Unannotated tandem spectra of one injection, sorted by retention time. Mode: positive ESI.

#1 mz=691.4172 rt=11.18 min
* 288.2610 -> 2
* 301.1398 -> 33
* 369.3491 -> 27
* 370.3539 -> 28
* 413.2640 -> 100
* 691.4157 -> 44

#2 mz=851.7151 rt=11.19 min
* 549.4972 -> 3
* 550.4923 -> 2
* 551.5056 -> 14
* 552.5041 -> 25
* 575.5243 -> 1
* 577.5183 -> 21
* 578.5222 -> 52
* 580.5286 -> 3
* 595.4860 -> 1
* 834.7775 -> 1
* 851.7092 -> 100

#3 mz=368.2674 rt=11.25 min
* 88.0766 -> 2
* 88.1134 -> 100
* 89.1162 -> 50
* 90.1195 -> 6
* 90.1256 -> 2
* 102.0921 -> 3
* 102.1316 -> 2
* 199.9576 -> 3
* 238.9722 -> 1
* 257.2291 -> 2
* 323.3110 -> 6
* 323.3293 -> 3
* 368.2665 -> 54

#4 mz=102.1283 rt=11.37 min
* 53.0050 -> 2
* 57.0724 -> 3
* 58.0679 -> 13
* 60.0473 -> 100
* 60.0839 -> 20
* 61.0679 -> 2
* 72.0826 -> 3
* 74.0984 -> 11
* 84.0828 -> 2
* 102.1277 -> 100

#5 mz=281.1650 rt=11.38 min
* 93.0342 -> 1
* 121.0282 -> 4
* 122.0326 -> 3
* 123.0325 -> 3
* 149.0232 -> 47
* 150.0262 -> 80
* 151.0280 -> 100
* 205.0865 -> 4
* 206.0887 -> 6
* 207.0909 -> 14
* 281.1640 -> 18

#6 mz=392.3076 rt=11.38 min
* 57.0717 -> 2
* 71.0863 -> 3
* 113.1326 -> 2
* 114.1361 -> 1
* 121.0269 -> 2
* 149.0228 -> 100
* 150.0255 -> 51
* 167.0330 -> 13
* 168.0363 -> 7
* 261.1482 -> 1
* 262.1506 -> 2
* 279.1592 -> 4
* 280.1631 -> 8

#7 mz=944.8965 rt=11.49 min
* 369.3516 -> 1
* 573.4819 -> 1
* 575.5025 -> 1
* 577.5203 -> 1
* 601.5179 -> 7
* 603.5316 -> 1
* 645.6143 -> 31
* 647.6308 -> 32
* 649.6461 -> 1
* 671.6326 -> 11
* 673.6468 -> 5
* 927.8730 -> 10
* 941.8761 -> 1
* 944.8882 -> 100

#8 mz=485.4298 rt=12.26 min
* 59.0627 -> 20
* 71.0623 -> 3
* 88.1138 -> 4
* 102.1288 -> 2
* 226.9990 -> 4
* 256.2611 -> 7
* 301.1393 -> 21
* 302.1488 -> 5
* 309.1017 -> 9
* 383.1183 -> 2
* 384.3129 -> 2
* 384.3396 -> 6
* 424.9668 -> 1
* 485.4279 -> 100

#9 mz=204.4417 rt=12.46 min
* 85.9472 -> 7
* 102.9686 -> 7
* 103.9555 -> 10
* 121.0302 -> 6
* 123.0800 -> 14
* 127.9559 -> 59
* 149.0229 -> 96
* 151.0769 -> 8
* 163.9681 -> 8
* 169.0851 -> 21
* 169.9661 -> 100
* 186.9926 -> 69
* 187.0953 -> 11
* 187.9784 -> 8

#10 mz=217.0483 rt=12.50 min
* 54.9877 -> 6
* 97.9917 -> 6
* 98.9760 -> 92
* 115.9621 -> 6
* 116.1427 -> 7
* 133.9733 -> 4
* 155.0715 -> 6
* 156.9335 -> 5
* 157.0195 -> 13
* 157.9776 -> 6
* 158.0122 -> 100
* 173.0826 -> 5
* 175.9843 -> 13
* 217.0464 -> 23

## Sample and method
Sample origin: Homo sapiens
Neuropathy: no neuropathy
Material: plasma
Method: reversed-phase LC-MS QTOF positive mode
Clinical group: Normoglycemic
Data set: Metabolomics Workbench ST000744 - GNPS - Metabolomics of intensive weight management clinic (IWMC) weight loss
